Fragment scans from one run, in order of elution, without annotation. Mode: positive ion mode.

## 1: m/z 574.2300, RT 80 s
574.2348 [100]
368.0662 [23]
204.0415 [14]
176.0108 [13]
323.1717 [4]
83.0501 [3]
211.0539 [3]
274.0844 [2]
184.0723 [2]
222.0490 [2]
572.3981 [2]
515.2714 [2]
322.1006 [2]
135.0201 [2]
304.0924 [1]
353.1918 [1]
228.0428 [1]
322.0270 [1]
165.0316 [1]
159.0265 [1]
150.0298 [1]
290.0791 [1]
216.9466 [1]
200.0464 [1]
185.0786 [1]

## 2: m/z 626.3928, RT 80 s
568.3376 [100]
184.0736 [10]
104.1074 [5]
550.3275 [4]
550.3483 [4]
626.3995 [4]
570.9410 [3]
564.2433 [3]
523.2010 [3]
542.2943 [2]

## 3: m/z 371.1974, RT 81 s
371.1988 [100]
159.0214 [23]
195.0365 [21]
215.0854 [15]
329.0063 [12]
116.9699 [11]
355.0684 [7]
268.9502 [5]
147.1175 [4]
311.0013 [4]
134.9778 [3]
353.0437 [2]
57.0740 [2]
95.0527 [2]
184.8544 [2]
267.0036 [2]
83.0523 [2]
211.0510 [2]
232.9872 [1]
73.0486 [1]
161.0320 [1]
71.0511 [1]
192.8915 [1]
147.0822 [1]
57.0815 [1]

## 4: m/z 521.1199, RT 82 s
184.0738 [100]
502.3318 [35]
104.1089 [22]
503.3276 [16]
185.0762 [14]
125.0004 [10]
86.0989 [5]
337.2762 [4]
518.6755 [4]
258.1133 [3]
518.6948 [2]
60.0845 [2]
98.9870 [2]
166.0637 [2]
503.3690 [2]

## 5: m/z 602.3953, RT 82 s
544.3378 [100]
184.0732 [17]
104.1080 [7]
526.3293 [4]
486.2888 [3]
550.3032 [3]
502.3297 [2]
503.1909 [2]

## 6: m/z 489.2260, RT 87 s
489.2312 [100]
59.0636 [25]
195.0348 [8]
431.1693 [5]
295.2097 [4]

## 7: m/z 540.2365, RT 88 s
479.1870 [100]
540.2352 [30]
499.1740 [9]
184.0728 [9]
343.1920 [7]
104.1089 [6]
467.1442 [5]
502.3280 [5]
192.9562 [5]
480.1873 [5]
320.1958 [4]
319.1955 [4]
510.2832 [4]
481.2307 [4]
162.9468 [4]
456.1858 [4]
503.3286 [3]
497.2101 [3]
125.0047 [2]
411.0796 [2]

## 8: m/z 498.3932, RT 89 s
184.0733 [100]
185.0756 [49]
186.0786 [41]
480.3334 [16]
124.9998 [8]
86.0978 [5]
481.3791 [3]

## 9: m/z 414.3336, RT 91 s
414.3356 [100]
397.2971 [14]
271.1559 [13]
373.2528 [5]
232.9855 [5]
121.0698 [4]
332.1488 [3]
379.3194 [2]
89.0590 [2]
71.0893 [1]
233.9923 [1]
184.0744 [1]
373.2203 [1]
361.3046 [1]

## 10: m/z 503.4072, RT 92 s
486.3490 [100]
503.4005 [94]
444.2794 [41]
362.2756 [30]
462.1948 [26]
485.2835 [26]
467.3945 [20]
314.2770 [19]
443.2781 [14]
360.2095 [11]
359.2031 [9]
89.0652 [8]
467.3798 [8]
361.2643 [8]
131.0135 [8]
399.2184 [7]
292.2320 [6]
357.2845 [6]
320.2872 [6]
319.1997 [6]
133.0841 [6]
501.7773 [6]
485.3075 [5]
485.3595 [5]
462.2179 [5]
232.9879 [5]
320.3031 [4]
134.0898 [4]

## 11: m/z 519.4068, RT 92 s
460.2500 [100]
146.9817 [39]
314.2755 [39]
459.2506 [19]
313.2713 [18]
519.4053 [11]
501.4005 [8]
314.3008 [4]
517.7009 [4]
86.0999 [4]
71.0868 [3]
517.6726 [3]
258.2596 [3]
403.3610 [2]
195.0347 [2]
57.0730 [2]
499.8248 [2]
475.2060 [2]
461.1914 [2]

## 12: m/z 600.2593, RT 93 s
600.2556 [100]
59.0631 [24]
559.1753 [19]
59.0723 [11]
559.1094 [10]
518.3316 [10]
518.3075 [2]

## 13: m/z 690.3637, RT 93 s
496.3387 [100]
184.0741 [33]
690.3721 [17]
478.3310 [3]
630.1905 [3]

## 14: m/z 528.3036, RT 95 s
528.3069 [100]
387.2889 [30]
510.2983 [13]
427.0121 [7]
511.3191 [5]
356.2918 [4]
467.2659 [3]
201.1780 [2]
469.2836 [2]
383.1377 [2]
496.3398 [2]
119.0867 [2]
183.1160 [1]
173.0206 [1]
117.0715 [1]
467.2857 [1]
62.0632 [1]
104.1080 [1]
184.0701 [1]
232.9801 [1]
510.3253 [1]
145.1006 [1]
313.2538 [1]
217.0222 [1]
487.0376 [1]
198.0505 [1]
409.1582 [1]
155.0116 [1]

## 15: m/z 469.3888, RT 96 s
469.3875 [100]
415.3560 [90]
433.3645 [85]
291.2307 [30]
451.3761 [14]
405.3681 [14]
367.3582 [13]
397.3379 [13]
349.3433 [12]
263.2342 [8]
309.2440 [7]
317.2758 [6]
165.1260 [5]
397.3621 [4]
275.2388 [4]
295.2601 [4]
219.1345 [4]
189.1655 [3]
81.0713 [3]
121.0992 [3]
135.1157 [3]
335.2974 [3]
161.1279 [3]
203.1858 [3]
331.3380 [3]
179.1432 [3]
159.1164 [3]
249.2168 [2]

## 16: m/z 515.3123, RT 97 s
515.3136 [100]
478.3261 [15]
104.1076 [14]
485.7780 [7]
431.1886 [5]
313.2733 [5]
478.2595 [5]
162.9471 [4]
184.0728 [3]
419.1900 [3]
316.9489 [2]
86.1002 [2]
240.0988 [2]
419.2559 [1]
475.2120 [1]
295.1925 [1]
513.6942 [1]
449.1940 [1]
124.9999 [1]
375.1641 [1]
181.0265 [1]
286.9389 [1]
166.0622 [1]
350.1719 [1]
236.9863 [1]

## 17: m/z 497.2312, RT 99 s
184.0727 [100]
479.3313 [49]
185.0766 [23]
104.1079 [19]
478.3290 [18]
125.0002 [10]
313.2719 [5]
86.0980 [5]
105.1116 [4]
314.2773 [4]
420.2563 [4]
258.1101 [3]
166.0629 [3]
419.2564 [2]

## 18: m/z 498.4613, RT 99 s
184.0732 [100]
480.3341 [56]
185.0764 [48]
186.0778 [36]
104.1081 [28]
105.1115 [10]
125.0000 [8]
86.0985 [7]
496.7729 [6]
315.2799 [6]
106.1132 [3]
314.2782 [3]
421.2601 [3]
166.0626 [2]
87.1013 [2]
478.3328 [2]
313.2743 [2]
127.0045 [2]

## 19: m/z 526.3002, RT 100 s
526.3015 [100]
104.1087 [29]
184.0737 [26]
185.0749 [8]
402.0410 [7]
185.0905 [6]
524.6193 [5]
186.0854 [3]
162.9445 [3]
125.0005 [3]
127.0012 [1]

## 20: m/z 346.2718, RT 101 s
346.2707 [100]
194.0258 [37]
302.0245 [34]
214.0516 [24]
230.0005 [20]
284.0184 [19]
329.0007 [18]
286.2184 [17]
150.9998 [16]
243.0077 [15]
115.1247 [14]
185.0951 [13]
127.0206 [11]
70.0727 [11]
242.0071 [10]
141.1052 [8]
240.0307 [5]
180.0103 [4]
138.0049 [4]
107.0989 [3]
56.0512 [2]

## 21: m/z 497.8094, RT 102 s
184.0734 [100]
479.3307 [39]
185.0759 [32]
104.1084 [24]
125.0005 [11]
86.0982 [7]
105.1117 [6]
314.2760 [5]
166.0626 [3]
420.2636 [3]
259.1149 [2]

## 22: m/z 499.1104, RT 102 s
184.0743 [100]
185.0758 [53]
104.1088 [45]
480.3305 [43]
186.0790 [36]
457.1513 [24]
105.1117 [17]

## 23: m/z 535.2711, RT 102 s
476.2227 [100]
184.0745 [86]
104.1066 [55]
59.0640 [36]
124.9979 [25]
162.9466 [21]
86.0995 [18]
475.2236 [18]
476.2429 [14]
105.1112 [10]
59.0730 [9]

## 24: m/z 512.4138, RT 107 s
512.4103 [100]
495.3914 [83]
184.0723 [52]
495.4243 [24]
327.2049 [23]
477.3851 [21]
459.3938 [20]
451.1654 [15]
186.0824 [10]
133.0837 [6]
86.0983 [4]
186.0722 [4]
185.0691 [4]
177.1084 [4]
125.0009 [4]
468.1913 [3]
452.1692 [3]
441.3642 [3]
185.0839 [3]
89.0621 [2]

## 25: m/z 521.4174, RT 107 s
521.4180 [100]
184.0740 [42]
503.4094 [35]
485.3915 [15]
185.0752 [12]
104.1086 [11]
461.2014 [9]
504.3398 [9]
391.3634 [7]
223.0501 [7]
461.1816 [6]
503.3324 [6]
461.2445 [6]
439.1640 [6]
462.2569 [5]
345.2791 [4]
407.3239 [3]
387.3337 [3]
195.0366 [3]
165.0257 [3]
504.3516 [2]
467.3783 [2]
111.0477 [2]
105.1076 [2]
347.3240 [2]
121.1009 [2]
83.0608 [2]
135.1201 [2]

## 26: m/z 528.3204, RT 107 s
528.3210 [100]
469.2893 [60]
104.1081 [16]
425.2664 [10]
161.0179 [8]
510.3026 [7]
232.9834 [6]
487.2030 [5]
427.0055 [4]
478.3284 [4]
86.0972 [4]
504.3636 [4]
526.7056 [4]
457.2035 [3]
504.2824 [3]
339.2854 [3]
339.2982 [3]
498.7967 [3]
387.2935 [3]
387.3127 [3]
136.9422 [3]
324.9066 [2]
504.3430 [2]
321.2012 [2]
321.2315 [2]
526.6417 [2]
487.2223 [2]
475.2162 [2]

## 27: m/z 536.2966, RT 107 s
435.1652 [100]
229.0034 [53]
491.2321 [50]
59.0647 [29]
477.2194 [27]
183.0400 [20]
476.2146 [12]
435.1935 [11]
477.2275 [10]
501.3897 [10]
59.0726 [9]
281.0499 [7]
379.0966 [6]
379.1154 [6]
147.0196 [6]
478.1991 [5]
211.0687 [5]
165.0311 [5]
104.1092 [4]
326.9631 [4]
271.0568 [4]
519.3962 [3]

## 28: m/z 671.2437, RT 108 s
195.0353 [100]
671.2473 [48]
116.9680 [13]
465.0702 [2]
555.1135 [2]

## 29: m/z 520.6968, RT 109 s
184.0732 [100]
502.3211 [23]
104.1085 [19]
461.2452 [17]
502.3967 [11]
406.2960 [8]
124.9986 [7]

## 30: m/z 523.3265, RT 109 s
184.0734 [100]
505.3470 [49]
185.0762 [27]
104.1086 [19]
125.0006 [11]
504.3457 [7]
340.2887 [4]
86.0978 [4]
258.1106 [4]
105.1112 [4]
166.0616 [3]
521.7206 [3]
521.6826 [3]
126.0050 [2]
87.1037 [2]

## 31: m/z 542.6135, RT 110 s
483.2549 [100]
524.3612 [50]
104.1120 [42]
524.4317 [33]
512.7844 [22]
506.3570 [16]
506.4259 [16]
505.3291 [16]
505.3544 [16]
316.9572 [13]
512.8010 [11]
504.2794 [8]
504.3434 [5]
460.4321 [5]
445.1960 [5]

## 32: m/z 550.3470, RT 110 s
550.3480 [100]
184.0734 [65]
435.1679 [28]
59.0657 [16]
491.2289 [13]
229.0009 [11]
184.1035 [3]
60.0723 [3]
507.2509 [3]
124.9979 [3]
491.2526 [3]
417.1552 [3]
183.0418 [3]

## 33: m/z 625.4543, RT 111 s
625.4529 [100]
104.1084 [14]
195.0339 [3]
184.0728 [2]
457.1945 [2]
459.2161 [2]
237.0781 [1]
162.9459 [1]
528.3272 [1]
478.3433 [1]

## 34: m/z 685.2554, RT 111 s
195.0357 [100]
685.2566 [40]
116.9696 [11]

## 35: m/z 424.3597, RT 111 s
407.3369 [100]
424.3654 [52]
407.2485 [13]
335.0927 [11]
149.0208 [10]
239.1493 [8]
89.0594 [8]
155.0105 [6]
230.2447 [6]
281.1863 [5]
257.2471 [5]
133.0858 [5]
57.0767 [5]
167.0353 [4]
115.0750 [2]

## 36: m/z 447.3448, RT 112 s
447.3472 [100]
195.0358 [48]
253.0858 [37]
253.1195 [15]
116.9681 [13]
411.3214 [9]
389.0560 [9]
121.1072 [8]

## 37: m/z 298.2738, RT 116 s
298.2768 [100]
127.0912 [22]
147.1188 [3]
102.1274 [2]

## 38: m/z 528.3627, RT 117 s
528.3620 [100]
469.2910 [52]
104.1081 [8]
469.1550 [7]
443.3141 [6]
334.1673 [6]
441.9351 [5]
329.2986 [5]
487.0607 [4]
445.0230 [4]
487.2864 [3]
425.2723 [3]
487.3134 [2]
427.0093 [1]
339.2834 [1]
319.1958 [1]

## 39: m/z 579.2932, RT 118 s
579.2935 [100]
355.2193 [31]
59.0660 [19]
561.3845 [13]
391.0089 [13]
519.2206 [13]
297.0288 [9]
519.2438 [8]
385.2213 [4]
279.1106 [3]

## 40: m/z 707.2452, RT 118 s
457.1506 [100]
707.2467 [67]
513.2137 [55]
427.0128 [27]
217.0184 [8]
445.0247 [4]

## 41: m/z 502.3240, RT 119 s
502.3308 [100]
443.2542 [44]
459.2430 [11]
104.1064 [4]
229.0056 [4]
104.1149 [2]

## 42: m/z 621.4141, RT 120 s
621.4110 [100]
603.0344 [17]
427.0130 [15]
427.0258 [10]
184.0733 [7]
561.3832 [6]
104.1089 [2]
101.1093 [1]

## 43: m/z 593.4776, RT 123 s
575.4648 [100]
557.4517 [50]
533.3459 [32]
279.2318 [15]
389.3470 [14]
104.1099 [13]
539.4367 [8]
184.0743 [7]
575.5024 [6]
195.0363 [6]
475.3791 [5]
169.1187 [5]
445.3174 [5]
171.1023 [4]
474.2649 [4]
474.2833 [4]
435.3495 [4]
430.2229 [3]
401.3544 [3]
337.2426 [3]
145.1033 [3]

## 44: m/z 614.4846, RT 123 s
532.3365 [100]
473.2664 [72]
451.2110 [48]
104.1090 [36]
105.1108 [19]
511.2562 [18]
597.4530 [18]
271.2631 [13]
262.0795 [13]
133.0875 [9]
597.4363 [8]
579.4803 [8]

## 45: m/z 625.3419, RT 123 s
431.3132 [100]
625.3365 [62]
217.0180 [43]
237.0805 [5]
237.0901 [4]
431.1128 [2]

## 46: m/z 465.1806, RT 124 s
465.1785 [100]
259.0147 [94]
213.0550 [67]
195.0411 [31]
409.1169 [27]
147.0170 [22]
283.0542 [19]
112.9981 [16]
213.0474 [16]
259.0263 [15]
409.1403 [14]
117.0085 [10]
129.0147 [5]
165.0356 [3]

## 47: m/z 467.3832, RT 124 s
450.3702 [100]
467.3834 [87]
59.0645 [62]
404.3629 [57]
414.3475 [48]
432.3542 [42]
449.3482 [20]
190.1709 [13]
365.1960 [12]
291.2384 [11]
431.3548 [7]

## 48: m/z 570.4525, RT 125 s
570.4589 [100]
553.4317 [40]
511.2792 [36]
512.3609 [35]
511.3594 [9]
89.0637 [7]
371.2338 [6]
195.0346 [5]
529.2819 [5]
104.1079 [5]
133.0863 [4]
146.9818 [4]
365.3034 [3]
540.3233 [3]
184.0728 [3]
177.1102 [3]
185.0764 [2]
271.2639 [2]
104.1192 [2]
529.3112 [2]
493.3428 [2]
186.0785 [2]
527.2734 [2]
512.3929 [2]
510.2810 [2]
509.3096 [2]
473.2597 [2]
265.1648 [2]

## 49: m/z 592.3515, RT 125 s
592.3465 [100]
532.3299 [32]
495.0745 [25]
104.1086 [19]
473.2597 [13]
266.0640 [11]
557.4521 [7]
492.3480 [6]
556.4372 [5]
536.1108 [4]
539.4163 [3]
534.3534 [3]
533.2648 [3]
444.1827 [2]
184.0678 [2]
489.2391 [1]
327.2935 [1]

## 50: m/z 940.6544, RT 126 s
532.3381 [100]
940.6501 [66]
473.2597 [16]
104.1142 [4]

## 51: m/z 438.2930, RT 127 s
438.2953 [100]
266.2869 [35]
284.2974 [26]
420.2885 [13]
378.0906 [11]
378.2497 [5]
319.1906 [3]
239.1558 [2]
89.0642 [2]
149.0248 [1]
375.3295 [1]
184.0676 [1]

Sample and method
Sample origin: Homo sapiens
Material: plasma
Method: QTOF positive mode
Dataset: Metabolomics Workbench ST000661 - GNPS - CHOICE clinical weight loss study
